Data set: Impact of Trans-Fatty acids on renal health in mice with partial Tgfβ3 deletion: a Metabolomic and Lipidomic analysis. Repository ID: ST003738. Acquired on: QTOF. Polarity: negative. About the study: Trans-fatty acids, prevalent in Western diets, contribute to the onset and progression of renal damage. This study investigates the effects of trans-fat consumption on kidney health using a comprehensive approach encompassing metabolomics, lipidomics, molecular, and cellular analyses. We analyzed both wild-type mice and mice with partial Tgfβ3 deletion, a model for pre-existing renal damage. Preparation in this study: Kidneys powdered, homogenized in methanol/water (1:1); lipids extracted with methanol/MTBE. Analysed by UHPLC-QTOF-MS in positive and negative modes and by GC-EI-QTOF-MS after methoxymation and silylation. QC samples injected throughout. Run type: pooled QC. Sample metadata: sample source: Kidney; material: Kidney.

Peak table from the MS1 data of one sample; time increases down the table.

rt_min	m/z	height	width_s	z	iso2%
32.54	478.828	1.4e3	38	-	-
32.54	326.877	1.2e3	16	-	-
32.54	88.945	1.2e3	23	-	-
32.54	214.912	9.5e2	24	-	-
32.56	612.806	1.3e3	26	-	-
32.56	344.858	1.2e3	23	-	-
32.56	662.823	1.1e3	36	-	-
32.56	390.903	9.6e2	15	-	-
32.57	148.918	2.5e3	27	-	-
32.57	544.819	1.5e3	25	-	-
32.57	132.935	9.7e2	23	-	-
32.59	342.854	2.6e3	20	-	-
32.59	254.986	1.9e3	61	-	-
32.59	474.980	1.3e3	46	-	-
32.59	376.927	1.3e3	46	-	-
32.59	526.851	1.3e3	27	-	-
32.59	270.981	1.3e3	22	-	-
32.59	257.919	1.1e3	61	-	-
32.59	390.874	1.1e3	36	-	-
32.59	408.843	1.1e3	27	-	-
32.61	560.978	2.2e3	29	-	-
32.61	460.984	1.5e3	40	-	-
32.61	676.794	1.2e3	61	-	-
32.61	1163.711	1.0e3	26	-	-
32.62	510.980	1.9e3	42	-	-
32.62	542.821	1.7e3	28	-	-
32.62	610.974	1.7e3	50	-	-
32.62	512.872	1.2e3	20	-	-
32.62	483.856	1.2e3	14	-	-
32.62	594.837	1.2e3	30	-	-
32.62	608.807	1.1e3	52	-	-
32.64	472.834	2.2e3	28	-	-
32.64	304.983	1.9e3	39	-	-
32.64	191.932	1.9e3	46	-	-
32.64	660.971	1.4e3	49	-	-
32.64	224.996	1.2e3	40	-	-
32.64	380.921	1.2e3	17	-	-
32.64	104.996	1.1e3	74	-	-
32.64	393.894	1.1e3	51	-	-
32.64	363.882	1.0e3	9	-	-
32.66	272.866	1.5e3	27	-	-
32.66	540.820	1.5e3	29	-	-
32.66	481.856	1.4e3	9	-	-
32.66	232.892	1.2e3	31	-	-
32.66	410.987	1.0e3	39	-	-
32.67	333.077	3.0e3	8	-	-
32.67	214.059	2.6e3	8	-	-
32.67	349.903	2.4e3	15	-	-
32.67	188.946	2.2e3	27	-	-
32.67	404.977	1.3e3	58	-	-
32.67	638.971	9.4e2	28	-	-
32.67	390.982	9.3e2	16	-	-
32.69	151.040	3.3e3	8	-	-
32.69	188.943	2.3e3	49	-	-
32.69	129.937	2.2e3	46	-	-
32.69	126.936	2.1e3	27	-	-
32.69	135.046	2.0e3	7	-	-
32.69	227.071	2.0e3	7	-	-
32.69	203.973	2.0e3	20	-	-
32.69	255.066	1.7e3	6	-	-
32.69	354.980	1.7e3	50	-	-
32.69	424.984	1.7e3	28	-	-
32.69	462.979	1.7e3	16	-	-
32.69	792.950	1.7e3	126	-	-
32.69	220.984	1.4e3	46	-	-
32.69	128.933	1.4e3	89	-	-
32.69	374.987	1.4e3	44	-	-
32.69	324.990	1.3e3	49	-	-
32.69	241.052	1.3e3	8	-	-
32.69	274.993	1.2e3	34	-	-
32.69	174.998	1.2e3	59	-	-
32.69	423.124	1.2e3	7	-	-
32.69	109.029	1.2e3	14	-	-
32.69	524.977	1.1e3	60	-	-
32.69	393.980	1.1e3	51	-	-
32.69	395.897	1.0e3	42	-	-
32.69	616.983	9.2e2	5	-	-
32.71	163.925	2.4e3	9	-	-
32.71	466.036	2.3e3	8	-	-
32.71	335.862	2.0e3	11	-	-
32.71	576.973	1.7e3	38	-	-
32.71	137.024	1.3e3	6	-	-
32.71	272.961	1.2e3	10	-	-
32.71	175.910	1.2e3	23	-	-
32.71	270.978	1.2e3	14	-	-
32.71	225.056	1.1e3	4	-	-
32.71	480.815	9.9e2	7	-	-
32.71	543.148	9.4e2	6	-	-
32.72	319.890	3.4e3	6	-	-
32.72	390.004	2.9e3	7	-	-
32.72	253.919	2.7e3	9	-	-
32.72	388.874	2.7e3	13	-	-
32.72	456.861	2.2e3	13	-	-
32.72	440.887	2.2e3	9	-	-
32.72	276.897	2.0e3	11	-	-
32.72	116.987	1.9e3	21	-	-
32.72	70.999	1.8e3	20	-	-
32.72	199.899	1.8e3	6	-	-
32.72	165.938	1.7e3	11	-	-
32.72	403.984	1.3e3	6	-	-
